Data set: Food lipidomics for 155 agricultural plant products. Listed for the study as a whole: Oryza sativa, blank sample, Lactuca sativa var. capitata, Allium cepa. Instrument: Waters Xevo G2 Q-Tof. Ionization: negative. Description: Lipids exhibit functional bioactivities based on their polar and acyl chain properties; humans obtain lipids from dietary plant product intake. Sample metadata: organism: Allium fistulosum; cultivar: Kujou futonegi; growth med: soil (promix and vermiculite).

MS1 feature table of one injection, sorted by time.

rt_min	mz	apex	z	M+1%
8.32	320.720	3.0e2	-	-
8.33	124.053	2.6e2	-	-
8.33	159.978	2.2e2	-	-
8.33	144.882	6.3e2	-	-
8.34	219.845	4.9e2	-	-
8.34	694.456	2.7e2	-	-
8.34	125.035	2.1e2	-	-
8.35	221.841	5.6e2	-	-
8.35	696.462	3.6e2	-	-
8.35	322.717	3.1e2	-	-
8.35	691.433	2.8e2	-	-
8.35	110.043	2.3e2	-	-
8.35	174.958	2.2e2	-	-
8.35	1447.966	2.0e2	-	-
8.35	106.042	2.0e2	-	-
8.35	199.806	6.4e2	-	-
8.35	697.483	3.8e2	-	-
8.37	695.459	7.5e2	-	-
8.37	146.967	2.4e2	-	-
8.37	130.041	2.2e2	-	-
8.37	150.071	2.0e2	-	-
8.37	162.842	2.0e2	-	-
8.38	673.466	3.1e2	-	-
8.38	318.715	2.2e2	-	-
8.38	157.932	2.9e2	-	-
8.38	939.512	2.0e2	-	-
8.38	136.054	2.1e2	-	-
8.39	106.038	3.0e2	-	-
8.39	1013.791	2.7e2	-	-
8.39	1023.833	2.3e2	-	-
8.39	134.036	2.2e2	-	-
8.39	146.880	2.2e2	-	-
8.39	951.522	2.0e2	-	-
8.40	320.723	4.2e2	-	-
8.40	159.978	2.3e2	-	-
8.40	1021.826	6.7e2	-	-
8.40	195.813	5.8e2	-	-
8.40	322.716	6.1e2	-	-
8.41	123.055	2.8e2	-	-
8.41	187.938	2.2e2	-	-
8.41	938.524	3.0e2	-	-
8.41	148.050	2.8e2	-	-
8.42	1011.789	4.8e2	1	70
8.42	106.041	2.7e2	-	-
8.42	485.286	1.9e2	-	-
8.43	696.473	3.4e2	-	-
8.43	697.472	5.4e2	-	-
8.44	320.718	4.0e2	-	-
8.44	672.462	3.4e2	-	-
8.44	139.011	2.1e2	-	-
8.45	977.831	2.9e2	1	89
8.45	673.486	3.5e2	-	-
8.46	696.466	4.5e2	-	-
8.46	1447.943	3.0e2	-	-
8.47	937.537	3.1e2	-	-
8.48	231.937	3.6e2	-	-
8.48	938.546	3.1e2	-	-
8.48	195.809	6.7e2	-	-
8.48	221.843	3.9e2	-	-
8.48	144.880	2.8e2	-	-
8.48	951.512	2.6e2	-	-
8.49	130.042	2.5e2	-	-
8.50	219.845	7.0e2	-	-
8.50	197.810	7.0e2	-	-
8.50	324.714	3.1e2	-	-
8.51	937.524	3.1e2	-	-
8.51	691.446	5.8e2	-	-
8.51	322.714	5.5e2	-	-
8.51	693.451	4.3e2	-	-
8.51	221.847	3.6e2	-	-
8.51	697.466	3.0e2	-	-
8.51	101.938	2.0e2	-	-
8.51	197.806	7.3e2	-	-
8.51	124.055	2.7e2	-	-
8.51	146.881	2.4e2	-	-
8.52	485.279	2.6e2	-	-
8.52	159.982	2.3e2	-	-
8.52	139.010	2.0e2	-	-
8.53	694.454	2.1e2	-	-
8.53	123.059	2.0e2	-	-
8.54	734.463	2.0e2	-	-
8.55	670.472	6.1e2	-	-
8.55	938.555	3.6e2	-	-
8.55	673.470	3.4e2	-	-
8.55	157.930	2.0e2	-	-
8.56	257.818	4.5e2	-	-
8.56	182.834	2.6e2	-	-
8.56	160.846	2.1e2	-	-
8.56	146.963	1.9e2	-	-
8.56	219.847	6.3e2	-	-
8.56	142.883	3.1e2	-	-
8.56	159.975	2.6e2	-	-
8.57	197.810	7.2e2	-	-
8.57	672.473	5.6e2	-	-
8.57	255.821	3.0e2	-	-
8.57	187.942	2.6e2	-	-
8.57	318.717	2.6e2	-	-
8.58	937.529	5.6e2	-	-
8.58	199.807	3.4e2	-	-
8.58	324.717	2.3e2	-	-
8.58	101.936	2.0e2	-	-
8.58	261.895	2.7e2	-	-
8.58	231.933	1.9e2	-	-
8.59	123.054	4.3e2	-	-
8.59	694.452	2.5e2	-	-
8.59	195.813	7.1e2	-	-
8.59	697.481	4.5e2	-	-
8.60	134.038	2.2e2	-	-
8.60	673.470	3.4e2	-	-
8.61	257.822	2.4e2	-	-
8.61	672.464	3.9e2	-	-
8.61	693.441	2.8e2	-	-
8.62	106.039	5.0e2	-	-
8.62	148.052	2.2e2	-	-
8.63	139.007	2.8e2	-	-
8.63	146.967	2.3e2	-	-
8.63	106.045	2.8e2	-	-
8.64	671.458	8.2e2	-	-
8.64	695.471	7.6e2	-	-
8.64	197.808	7.1e2	-	-
8.64	692.432	4.0e2	-	-
8.64	199.803	2.9e2	-	-
8.64	162.840	2.0e2	-	-
8.65	937.530	2.4e2	-	-
8.65	122.036	3.0e2	-	-
8.66	144.885	5.2e2	-	-
8.66	169.835	2.1e2	-	-
8.67	197.811	5.1e2	-	-
8.67	938.537	4.2e2	-	-
8.67	322.714	3.6e2	-	-
8.67	937.542	3.4e2	-	-
8.67	115.921	2.2e2	-	-
8.68	696.465	5.6e2	-	-
8.68	673.485	2.0e2	-	-
8.68	219.848	4.6e2	-	-
8.68	159.979	4.5e2	-	-
8.68	691.426	3.2e2	-	-
8.68	197.809	7.4e2	-	-
8.68	828.574	3.2e2	-	-
8.68	174.959	2.5e2	-	-
8.69	201.957	3.2e2	-	-
8.70	870.615	3.3e2	-	-
8.70	137.009	2.3e2	-	-
8.70	691.437	3.5e2	-	-
8.71	221.844	5.0e2	-	-
8.71	123.058	4.2e2	-	-
8.71	673.479	4.0e2	-	-
8.71	160.842	3.4e2	-	-
8.71	182.835	2.8e2	-	-
8.71	870.630	2.2e2	-	-
8.71	697.470	6.7e2	-	-
8.71	255.814	2.4e2	-	-
8.72	693.454	5.2e2	-	-
8.72	199.805	5.1e2	-	-
8.72	318.724	3.7e2	-	-
8.72	694.436	3.3e2	-	-
8.72	698.488	2.0e2	-	-
8.72	224.903	1.9e2	-	-
8.72	672.466	7.0e2	-	-
8.72	219.844	5.3e2	-	-
8.72	939.537	2.1e2	-	-
8.73	320.718	3.8e2	-	-
8.73	159.977	3.2e2	-	-
8.73	697.485	5.0e2	-	-
8.73	696.465	3.9e2	-	-
8.73	931.776	2.5e2	-	-
8.73	169.877	2.5e2	-	-
8.74	195.810	5.7e2	-	-
8.74	144.883	4.6e2	-	-
8.74	670.449	4.2e2	-	-
8.74	134.035	4.0e2	-	-
8.74	320.712	3.9e2	-	-
8.74	756.455	2.2e2	-	-
8.75	322.713	4.1e2	-	-
8.75	696.478	3.1e2	-	-
8.75	976.805	3.1e2	-	-
8.75	146.878	2.1e2	-	-
8.76	946.788	3.1e2	-	-
8.76	618.628	2.3e2	-	-
8.77	976.830	3.9e2	-	-
8.77	221.841	3.2e2	-	-
8.78	975.811	6.6e2	-	-
8.78	195.815	5.1e2	-	-
8.78	187.940	2.7e2	-	-
8.78	938.553	5.2e2	-	-
8.78	696.466	2.7e2	-	-
8.78	106.041	2.1e2	-	-
8.78	219.846	4.8e2	-	-
8.78	694.452	2.8e2	-	-
8.78	870.607	2.5e2	-	-
8.79	157.932	2.2e2	-	-
8.80	938.533	2.0e2	-	-
8.80	130.043	2.1e2	-	-
8.81	197.812	6.3e2	-	-
8.81	154.059	3.5e2	-	-
8.81	201.960	2.6e2	-	-
8.81	142.886	3.1e2	-	-
8.81	124.052	3.0e2	-	-
8.81	123.058	2.7e2	-	-
8.81	286.756	2.0e2	-	-
